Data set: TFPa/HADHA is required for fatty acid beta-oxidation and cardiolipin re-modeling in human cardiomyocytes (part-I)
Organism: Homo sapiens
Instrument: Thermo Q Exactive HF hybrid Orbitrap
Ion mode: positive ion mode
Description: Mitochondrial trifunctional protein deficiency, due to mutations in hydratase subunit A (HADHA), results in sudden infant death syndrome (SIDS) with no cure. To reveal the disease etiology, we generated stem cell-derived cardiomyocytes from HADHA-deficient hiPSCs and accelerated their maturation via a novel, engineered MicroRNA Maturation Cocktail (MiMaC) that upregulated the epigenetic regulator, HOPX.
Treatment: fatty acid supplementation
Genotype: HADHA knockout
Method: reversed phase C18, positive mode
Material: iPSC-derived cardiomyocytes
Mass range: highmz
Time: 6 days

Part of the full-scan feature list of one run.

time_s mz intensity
38 1519.0481 1.7e5
199 1390.8332 7.8e4
200 1401.1397 1.0e5
200 1836.3096 6.5e4
200 1495.9199 9.4e4
200 1494.9276 4.8e4
200 1876.6722 3.8e4
201 1813.7671 3.3e5
201 1366.0986 3.2e5
201 1355.5405 2.9e5
201 1783.2241 2.8e5
201 1812.2320 2.0e5
201 1394.1292 1.9e5
201 1808.6591 1.5e5
201 1783.7207 9.5e4
201 1368.0788 7.0e4
201 1383.5111 6.6e4
201 1414.5025 6.2e4
201 1800.2011 4.1e5
201 1832.7834 3.6e5
201 1849.6745 3.6e5
201 1378.5108 3.5e5
201 1384.0183 3.2e5
201 1860.6935 2.7e5
201 1852.6723 2.6e5
201 1292.6688 2.6e5
201 1392.0160 2.2e5
201 1339.5512 2.1e5
201 1413.0023 2.1e5
201 1408.4896 2.0e5
201 1850.1716 1.8e5
201 1843.3227 1.6e5
201 1342.5255 7.7e4
201 1810.2512 7.6e4
201 1878.6762 7.5e4
201 1400.6415 7.3e4
201 1376.5015 7.2e4
202 1408.9920 1.4e5
202 1910.6358 1.1e5
202 1411.0017 1.0e5
202 1357.5167 1.0e5
205 1256.9072 4.1e4
205 1212.8808 5.7e4
225 1313.6101 9.2e4
225 1823.6731 6.6e4
230 1583.9782 6.5e4
230 1561.9960 5.9e4
230 1605.9593 5.3e4
231 1633.9960 2.0e5
231 1655.9783 1.6e5
231 1612.0143 1.5e5
231 1713.9366 6.5e4
231 1277.2116 3.9e4
232 1661.0149 3.9e4
233 1631.9754 1.4e5
233 1636.0101 1.4e5
233 1658.9960 7.6e4
233 1224.2297 4.8e4
233 1649.9540 4.6e4
233 1633.4825 4.0e4
233 1589.0087 4.2e5
233 1610.9917 3.4e5
233 1614.0299 1.5e5
233 1597.9844 9.3e4
233 1605.9688 8.1e4
233 1692.9428 6.6e4
233 1705.9273 6.0e4
233 1592.0400 5.0e4
233 1751.9129 4.6e4
233 1284.2010 4.3e4
233 1581.9741 4.2e4
233 1729.9251 4.0e4
233 1662.9232 3.7e4
234 1637.9530 6.6e4
234 1598.4873 6.1e4
234 1254.2126 3.8e4
234 1542.0288 2.6e5
234 1590.0147 1.9e5
234 1601.9582 1.1e5
234 1637.4547 7.1e4
234 1579.9759 6.1e4
234 1524.0157 5.9e4
234 1598.9879 4.4e4
234 1299.6648 4.3e4
234 1634.4628 4.1e4
234 1995.2352 4.0e4
234 1665.9323 1.9e5
234 1611.9986 1.8e5
234 1608.4756 1.4e5
234 1568.0266 9.0e4
234 1240.7067 8.6e4
234 1211.7279 8.1e4
234 1559.0565 7.0e4
234 1620.4762 6.7e4
234 1726.8954 6.6e4
234 1596.9775 6.0e4
234 1605.4683 6.0e4
234 1994.7345 5.6e4
234 1693.9524 5.5e4
234 1666.4353 5.5e4
234 1690.9374 5.4e4
234 1625.9543 5.0e4
234 1606.9702 5.0e4
234 1706.9317 4.7e4
234 1695.9138 3.8e4
234 1645.9507 3.8e4
234 1695.4109 3.8e4
234 1283.1920 4.7e4
234 1650.4592 4.1e4
234 1781.8455 3.9e4
234 1721.8986 3.7e4
234 1723.8912 6.9e4
234 1659.9160 3.9e4
234 1748.8948 3.7e4
236 1213.6842 7.3e4
237 1214.6878 5.0e4
243 1255.6489 1.2e5
243 1313.6077 4.6e4
247 1216.9023 5.1e4
247 1217.4040 6.9e4
249 1516.0109 1.0e5
249 1537.9914 9.4e4
249 1267.7556 9.2e4
249 1559.9739 9.1e4
249 1470.0593 6.9e4
249 1668.9519 5.8e4
249 1518.0199 5.0e4
249 1492.0337 4.8e4
249 1472.0609 3.7e4
249 1517.0148 9.8e4
249 1471.0601 6.3e4
249 1542.0496 5.4e4
249 1667.9483 5.3e4
249 1522.0821 4.6e4
249 1603.9743 4.3e4
249 1493.0372 4.3e4
249 1637.0104 4.0e4
249 1588.0088 2.4e5
249 1609.9911 2.0e5
249 1661.0141 1.2e5
249 1519.0044 4.2e4
249 1670.9579 3.7e4
249 1566.0266 2.4e5
250 1616.0424 2.1e5
250 1638.0215 1.8e5
250 1660.0094 1.2e5
250 1544.0457 1.5e5
250 1595.0612 1.4e5
250 1659.8497 7.4e4
250 1642.0603 6.5e4
250 1664.0323 5.3e4
250 1526.0348 4.0e4
251 1842.8710 3.7e5
251 1637.8627 3.5e5
251 1615.8808 3.2e5
251 1710.8572 2.4e5
251 1281.6295 2.3e5
251 1682.9234 2.1e5
251 1245.9183 1.3e5
251 1788.8065 1.1e5
251 1779.7065 7.4e4
251 1632.9044 7.2e4
251 1389.8116 6.6e4
251 1694.9141 6.4e4
251 1476.0343 5.7e4
251 1767.8173 5.1e4
251 1708.9371 4.9e4
251 1755.0524 2.6e5
251 1754.4793 2.3e5
251 1760.4358 1.5e5
251 1768.7855 1.2e5
251 1348.4886 8.3e4
251 1735.8782 7.1e4
251 1787.8089 3.9e5
251 1775.6921 3.8e5
251 1798.8101 3.1e5
251 1777.6981 3.1e5
251 1691.9112 2.7e5
251 1475.8601 2.0e5
251 1817.6773 1.9e5
251 1713.8933 1.6e5
251 1739.0207 1.6e5
251 1828.7146 1.0e5
251 1296.9488 9.6e4
251 1662.8613 4.8e4
251 1406.7070 4.3e4
251 1409.7109 4.2e4
252 1539.2333 5.6e4
252 1685.8590 3.6e5
252 1474.3557 1.7e5
252 1539.0819 1.4e5
252 1539.6594 9.6e4
252 1476.3628 9.1e4
252 1347.9833 5.0e4
253 1427.8839 4.1e5
253 1596.0707 3.3e5
253 1618.0570 3.2e5
253 1542.0237 2.3e5
253 1275.4401 2.1e5
253 1315.7511 1.9e5
